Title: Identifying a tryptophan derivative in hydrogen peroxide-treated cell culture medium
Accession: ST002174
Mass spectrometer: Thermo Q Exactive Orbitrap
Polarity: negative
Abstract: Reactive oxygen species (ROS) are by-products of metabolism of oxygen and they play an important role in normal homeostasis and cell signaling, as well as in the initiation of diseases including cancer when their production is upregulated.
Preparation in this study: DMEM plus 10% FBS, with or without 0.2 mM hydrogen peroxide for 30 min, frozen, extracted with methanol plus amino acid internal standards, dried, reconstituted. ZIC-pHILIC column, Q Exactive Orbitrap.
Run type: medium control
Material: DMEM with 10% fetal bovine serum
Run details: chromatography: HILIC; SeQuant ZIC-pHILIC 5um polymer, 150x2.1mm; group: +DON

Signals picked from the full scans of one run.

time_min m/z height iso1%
1.78 91.0128 2.4e4 -
1.81 194.0928 2.8e4 -
1.81 166.0806 2.4e4 -
1.81 272.0187 2.4e4 -
1.83 69.0083 1.7e5 -
1.83 107.0557 1.1e5 -
1.83 83.0380 3.6e4 -
1.88 107.0149 1.6e5 -
1.88 125.0709 9.1e4 -
1.88 213.0969 4.1e4 -
1.88 68.0242 4.1e4 -
1.88 208.0623 3.7e4 -
1.88 188.0651 3.7e4 -
1.88 161.0652 3.3e4 -
1.88 238.1090 3.1e4 -
1.88 231.0884 3.1e4 -
1.88 108.0272 3.0e4 -
1.88 172.0872 2.9e4 -
1.88 102.0086 2.7e4 -
1.88 215.0763 2.6e4 -
1.88 109.0225 2.6e4 -
1.88 290.1161 2.5e4 -
1.88 118.0036 2.5e4 -
1.88 226.0578 2.2e4 -
1.88 145.0146 2.1e4 -
1.90 93.0277 6.7e4 -
1.90 119.0478 6.1e4 -
1.90 136.0618 2.3e4 -
1.93 256.2363 2.7e4 -
1.95 154.0863 3.3e4 -
1.95 235.1700 3.1e4 -
1.97 235.9533 3.3e4 -
1.97 74.9927 3.2e4 -
1.97 309.1222 2.8e4 -
1.97 166.0724 2.5e4 -
1.97 185.1175 2.3e4 -
1.99 81.0457 2.9e4 -
2.02 116.9584 3.7e4 -
2.06 107.0556 1.1e5 -
2.06 85.0032 3.4e4 -
